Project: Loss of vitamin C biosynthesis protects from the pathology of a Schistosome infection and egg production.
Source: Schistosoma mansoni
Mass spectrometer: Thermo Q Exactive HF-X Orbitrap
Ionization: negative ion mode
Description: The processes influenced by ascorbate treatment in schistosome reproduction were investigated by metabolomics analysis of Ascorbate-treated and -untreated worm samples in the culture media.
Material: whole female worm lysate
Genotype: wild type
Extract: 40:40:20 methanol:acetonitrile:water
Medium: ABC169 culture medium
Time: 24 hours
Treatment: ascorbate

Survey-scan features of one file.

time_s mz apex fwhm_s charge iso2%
182 299.051 1.3e5 11 - -
182 300.493 1.3e5 31 - -
182 528.309 1.2e5 11 - -
183 253.015 2.5e5 27 - -
185 94.982 4.2e5 26 - -
185 459.327 1.8e5 31 - -
185 248.086 1.7e5 9 - -
185 151.040 1.4e5 18 - -
185 239.140 1.3e5 22 - -
185 254.961 1.3e5 33 - -
186 158.871 7.7e5 5 - -
186 143.035 5.0e5 51 - -
186 160.061 4.4e5 39 - -
186 139.938 4.2e5 39 - -
186 94.963 4.1e5 40 - -
186 233.022 3.7e5 24 - -
186 160.868 3.6e5 12 - -
186 130.957 2.2e5 27 - -
186 198.054 1.9e5 24 - -
186 139.040 1.8e5 22 - -
186 125.061 1.7e5 7 - -
186 248.587 1.4e5 15 - -
186 241.077 1.4e5 15 - -
186 116.043 1.4e5 23 - -
186 185.046 1.3e5 18 - -
186 90.010 1.3e5 10 - -
186 138.944 1.2e5 19 - -
186 111.937 1.1e5 17 - -
186 101.042 1.1e5 11 - -
187 298.943 1.5e6 11 - -
187 252.124 9.2e5 26 - -
187 239.051 8.0e5 36 - -
187 840.577 5.6e5 10 - -
187 175.038 4.6e5 19 - -
187 169.098 4.4e5 40 - -
187 106.981 4.1e5 9 - -
187 156.999 3.9e5 20 - -
187 94.998 3.2e5 14 - -
187 208.986 2.9e5 20 - -
187 595.289 2.9e5 18 - -
187 351.221 2.7e5 30 - -
187 564.137 2.4e5 20 - -
187 722.514 2.1e5 15 - -
187 74.025 2.0e5 42 - -
187 219.028 1.7e5 25 - -
187 132.049 1.7e5 35 - -
187 199.134 1.5e5 28 - -
187 189.113 1.4e5 12 - -
187 241.145 1.4e5 15 - -
187 105.018 1.3e5 16 - -
187 108.022 1.3e5 17 - -
187 105.955 1.2e5 16 - -
187 123.904 1.1e5 7 - -
187 498.171 1.1e5 17 - -
187 142.998 1.0e5 9 - -
188 375.031 2.1e6 17 1 -
188 217.048 2.0e6 31 - -
188 270.102 1.7e6 41 - -
188 231.033 1.3e6 33 - -
188 293.080 1.2e6 23 1 -
188 217.119 6.7e5 35 - -
188 234.064 6.7e5 19 - -
188 391.005 6.6e5 14 - -
188 346.133 6.5e5 28 - -
188 116.072 6.2e5 42 - -
188 96.970 5.2e5 14 - -
188 148.906 4.6e5 8 - -
188 315.082 4.3e5 10 - -
188 111.009 4.1e5 52 - -
188 189.041 3.8e5 16 - -
188 94.998 3.1e5 15 - -
188 259.120 2.8e5 28 - -
188 173.957 2.8e5 36 - -
188 78.959 2.5e5 8 - -
188 133.051 2.5e5 32 - -
188 309.054 2.2e5 22 - -
188 248.077 1.9e5 16 - -
188 128.942 1.7e5 7 - -
188 154.087 1.7e5 22 - -
188 274.120 1.5e5 14 - -
188 105.019 1.4e5 17 - -
188 88.263 1.4e5 17 - -
188 153.056 1.1e5 17 - -
188 164.035 1.1e5 10 - -
189 99.045 1.7e6 12 - -
189 115.040 1.7e6 68 - -
189 95.980 1.1e6 39 - -
189 470.128 7.7e5 14 - -
189 212.060 4.9e5 34 - -
189 210.088 4.8e5 26 - -
189 602.329 3.6e5 22 - -
189 132.923 3.4e5 23 - -
189 196.011 2.8e5 11 - -
189 352.065 2.5e5 18 - -
189 167.058 2.4e5 35 - -
189 142.026 2.3e5 11 - -
189 152.048 1.9e5 12 - -
189 309.280 1.8e5 17 - -
189 150.028 1.5e5 31 - -
189 229.135 1.4e5 26 - -
189 285.271 1.4e5 15 - -
189 115.940 1.3e5 8 - -
189 129.083 1.3e5 28 - -
189 227.093 1.3e5 30 - -
189 213.964 1.1e5 10 - -
189 149.061 9.4e4 14 - -
190 135.041 5.6e5 10 - -
190 128.933 2.3e5 19 - -
190 111.022 1.4e5 6 - -
190 87.061 1.4e5 20 - -
191 233.030 4.9e5 31 - -
191 255.238 3.8e5 11 - -
191 155.874 3.0e5 8 - -
191 156.005 2.8e5 23 - -
191 223.028 2.1e5 36 - -
191 199.072 1.6e5 18 - -
191 155.108 1.4e5 15 - -
191 234.566 1.2e5 17 - -
192 148.906 8.3e5 8 - -
192 112.999 2.9e5 49 - -
192 126.936 2.5e5 23 - -
192 131.944 1.3e5 19 - -
192 213.077 1.1e5 6 - -
194 115.921 1.3e6 17 - -
194 247.072 8.2e5 18 2 -
194 96.977 5.4e5 25 - -
194 118.059 3.4e5 47 - -
194 138.987 2.6e5 34 - -
194 203.033 2.2e5 10 - -
194 130.051 2.0e5 34 - -
194 129.039 1.9e5 39 - -
194 117.929 1.7e5 23 - -
194 144.075 1.3e5 19 - -
194 154.051 1.3e5 30 - -
194 155.037 1.2e5 13 - -
194 185.028 1.1e5 10 - -
195 124.991 2.1e6 18 - -
195 178.072 6.0e5 15 - -
195 186.056 5.3e5 18 - -
195 180.067 4.6e5 74 - -
195 353.038 3.7e5 6 - -
195 236.093 3.6e5 11 - -
195 681.324 3.4e5 10 - -
195 353.175 2.7e5 17 - -
195 179.029 2.5e5 18 - -
195 471.131 2.3e5 10 - -
195 148.015 2.2e5 11 - -
195 202.109 2.1e5 19 - -
195 179.989 2.0e5 33 - -
195 343.213 1.9e5 12 - -
195 227.023 1.9e5 33 - -
195 240.161 1.7e5 19 - -
195 117.001 1.6e5 15 - -
195 201.113 1.5e5 15 - -
195 142.998 1.4e5 13 - -
195 151.040 1.3e5 17 - -
195 255.159 1.3e5 24 - -
195 248.058 1.1e5 11 - -
196 130.944 9.3e5 18 - -
196 83.050 4.7e5 11 - -
196 352.928 3.1e5 7 - -
196 232.925 2.8e5 17 - -
196 525.302 2.3e5 13 - -
196 114.020 2.2e5 39 - -
196 279.085 2.2e5 22 - -
196 161.082 2.1e5 22 - -
196 613.336 1.6e5 15 - -
196 77.005 1.4e5 16 - -
196 89.043 1.4e5 19 - -
196 308.187 1.4e5 25 - -
196 198.954 1.4e5 20 - -
196 837.549 1.4e5 8 - -
196 117.032 1.1e5 14 - -
196 100.004 9.5e4 8 - -
197 127.040 2.1e6 15 1 -
197 213.038 2.1e5 40 - -
197 584.329 1.8e5 13 - -
197 137.024 1.7e5 30 - -
197 93.035 1.7e5 24 - -
197 116.921 1.7e5 15 - -
197 229.039 1.5e5 17 - -
197 199.098 1.3e5 17 - -
197 97.029 1.0e5 18 - -
197 149.832 9.6e4 10 - -
198 585.341 1.6e6 11 1 7
198 621.303 3.3e5 10 - -
198 599.592 2.0e5 16 - -
198 111.045 1.8e5 11 - -
198 121.054 1.8e5 36 - -
198 282.252 1.7e5 11 - -
199 179.056 2.5e5 13 - -
199 194.940 2.1e5 20 - -
199 869.611 1.6e5 20 - -
199 83.025 1.4e5 11 - -
199 179.071 1.2e5 11 - -
199 250.145 1.1e5 19 - -
199 217.108 1.1e5 16 - -
199 210.983 1.1e5 13 - -
200 571.289 2.4e6 15 1 6
200 172.958 2.1e6 8 - -
200 143.071 1.4e6 38 - -
200 122.033 9.0e5 40 - -
200 178.072 5.9e5 11 - -
200 583.325 4.8e5 11 - -
200 176.984 4.2e5 48 - -
200 385.975 2.4e5 58 - -
200 121.005 2.1e5 23 - -
200 599.046 1.9e5 8 - -
200 168.999 1.7e5 19 - -
200 127.003 1.3e5 10 - -
200 158.082 9.7e4 55 - -
202 557.310 1.1e6 17 1 -
202 524.299 8.7e5 14 - -
202 585.305 3.9e5 11 - -
202 79.958 2.3e5 5 - -
202 450.359 1.7e5 21 - -
202 121.055 1.2e5 6 - -
202 121.026 1.2e5 24 - -
202 228.205 1.1e5 18 - -
203 158.046 1.2e5 21 - -
203 126.020 1.2e5 27 - -
204 152.048 1.9e5 11 - -
204 147.030 1.1e5 8 - -
204 126.953 1.1e5 17 - -
205 178.880 7.0e5 7 - -
205 180.878 3.4e5 6 - -
206 146.908 1.9e6 19 - -
207 135.945 1.9e6 5 - -
207 148.906 7.8e5 11 - -
207 371.060 1.6e5 17 - -
211 402.359 1.5e6 14 1 -
211 158.871 5.2e5 14 - -
211 255.230 2.4e5 22 - -
211 167.837 1.7e5 14 - -
211 293.115 1.5e5 14 - -
211 169.834 1.5e5 8 - -
211 162.866 1.4e5 21 - -
212 165.019 2.1e6 32 - -
212 156.991 2.1e6 18 - -
212 422.328 7.9e5 13 1 -
212 404.338 1.5e5 14 - -
212 192.958 1.3e5 35 - -
212 159.103 1.3e5 16 - -
212 116.972 1.3e5 29 - -
212 160.869 1.2e5 18 - -
212 137.996 9.8e4 11 - -
212 424.307 9.6e4 11 - -
212 140.986 9.5e4 29 - -
213 255.311 9.5e4 11 - -
214 384.972 2.9e6 130 - -
214 168.989 2.5e6 70 - -
214 413.339 1.6e5 9 - -
214 327.135 1.3e5 21 - -
218 83.025 6.8e5 5 - -
220 615.315 2.0e5 18 - -
222 123.902 1.1e6 45 - -
222 125.900 3.8e5 36 - -
222 215.140 1.6e5 18 - -
222 85.015 9.9e4 25 - -
223 155.002 2.7e6 5 - -
226 499.238 1.1e5 17 2 -
226 695.313 1.0e5 11 - -
227 293.151 1.1e5 14 - -
228 179.056 2.2e5 30 - -
229 241.120 5.3e5 17 - -
229 135.987 2.6e5 15 - -
229 255.225 1.2e5 24 - -
229 140.986 1.0e5 11 - -
232 134.047 1.5e6 15 - -
232 80.965 7.1e5 11 - -
232 141.048 1.0e5 6 - -
232 152.048 9.9e4 7 - -
235 685.321 9.8e4 14 1 -
236 168.989 2.3e6 11 - -
236 94.981 2.2e6 3 - -
236 73.029 1.7e6 15 - -
236 178.051 5.6e5 16 - -
236 227.140 2.9e5 21 - -
236 649.783 1.6e5 11 - -
236 74.025 1.3e5 10 - -
236 190.054 1.1e5 16 - -
236 131.037 1.1e5 10 - -
236 255.159 9.7e4 9 - -
237 255.310 1.1e5 7 - -
237 119.037 1.1e5 15 - -
237 487.412 1.0e5 28 - -
237 255.226 1.0e5 45 - -
239 114.936 8.2e5 16 - -
239 125.899 2.6e5 28 - -
241 94.981 2.1e6 7 - -
241 87.045 1.8e6 14 - -
241 98.025 4.9e5 120 1 -
241 201.125 4.5e5 18 - -
241 132.935 1.1e5 14 - -
245 128.915 1.2e5 9 - -
246 99.009 2.3e6 8 - -
246 137.036 5.2e5 34 - -
246 121.031 5.2e5 49 - -
246 302.066 2.6e5 17 - -
246 74.025 1.5e5 17 - -
246 207.051 1.2e5 24 - -
246 136.991 1.1e5 17 - -
246 136.863 1.1e5 20 - -
246 304.063 9.8e4 21 - -
247 326.111 1.2e6 18 1 -
247 203.095 1.1e5 7 - -
247 157.994 1.1e5 8 - -
247 145.014 1.0e5 11 - -
249 168.989 2.3e6 48 - -
249 73.029 2.0e6 11 - -
249 266.090 4.1e5 17 1 -
249 235.109 1.8e5 13 - -
249 128.038 1.7e5 26 - -
250 112.052 9.5e5 29 - -
250 231.135 7.7e5 16 1 -
250 176.039 4.0e5 13 - -
250 152.035 3.1e5 10 - -
250 221.093 1.7e5 9 - -
250 85.031 1.4e5 13 - -
250 186.114 1.4e5 8 - -
250 177.023 1.3e5 17 - -
253 83.025 3.4e5 5 - -
254 96.009 1.9e5 81 - -
255 155.002 1.5e6 8 - -
257 84.951 1.6e5 14 - -
257 251.104 1.4e5 17 - -
258 87.009 1.5e6 6 - -
258 110.976 6.9e5 13 - -
258 82.954 5.5e5 15 - -
259 83.025 2.5e5 6 - -
260 106.041 1.1e6 6 - -
260 109.041 1.9e5 18 - -
260 91.030 1.0e5 9 - -
262 101.024 8.9e5 32 - -
262 227.104 4.9e5 10 - -
262 151.040 1.1e5 17 - -
265 124.040 3.4e5 71 - -
266 73.029 2.4e6 7 - -
266 201.125 1.3e6 10 1 -
266 151.061 4.5e5 17 - -
266 75.009 4.0e5 36 - -
266 87.010 3.7e5 3 - -
266 298.943 3.1e5 6 - -
266 144.067 9.9e4 25 - -
267 165.019 1.6e6 36 1 -
267 115.040 1.4e6 18 - -
267 129.019 1.2e6 61 1 -
267 103.040 7.5e5 41 - -
267 224.166 6.1e5 31 - -
267 215.006 4.8e5 30 - -
267 208.986 2.9e5 29 - -
267 279.039 2.6e5 17 - -
267 226.997 2.4e5 27 - -
267 161.046 2.3e5 39 - -
267 301.131 1.3e5 10 - -
267 281.036 1.0e5 16 - -
267 134.866 9.9e4 34 - -
267 587.335 9.5e4 9 - -
268 74.025 1.9e5 25 - -
268 200.002 1.3e5 9 - -
268 255.226 1.0e5 44 - -
269 122.025 5.7e5 42 - -
269 105.019 1.1e5 51 - -
270 243.062 1.8e6 18 1 -
270 303.084 1.5e5 16 - -
270 181.009 1.3e5 32 - -
272 187.109 2.0e6 15 1 -
272 106.041 2.1e5 10 - -
272 190.994 1.3e5 14 - -
272 147.030 9.6e4 31 - -
273 197.040 1.2e5 27 - -
273 94.030 9.5e4 50 - -
274 217.119 2.1e6 8 - -
274 115.040 1.6e6 7 - -
274 127.001 1.3e5 16 - -
275 197.007 1.7e5 10 - -
275 267.046 1.5e5 15 - -
275 138.020 1.2e5 62 - -
275 100.004 1.0e5 21 - -
276 135.971 2.3e6 22 - -
276 88.012 6.6e5 17 - -
276 233.017 4.3e5 26 - -
276 203.104 2.2e5 26 - -
276 213.125 1.5e5 11 - -
276 219.107 1.4e5 27 - -
276 206.968 1.2e5 18 - -
276 293.176 1.2e5 27 - -
276 367.146 1.1e5 13 - -
277 169.012 5.6e5 16 - -
277 173.009 2.9e5 26 - -
277 86.025 1.6e5 34 - -
277 225.409 1.2e5 23 - -
277 153.031 1.0e5 38 - -
277 211.056 1.0e5 21 - -
277 236.992 9.8e4 22 - -
277 204.088 9.7e4 18 - -
278 135.031 1.9e6 16 1 -
278 142.998 6.2e5 17 - -
278 134.036 5.2e5 32 - -
278 132.868 3.4e5 36 - -
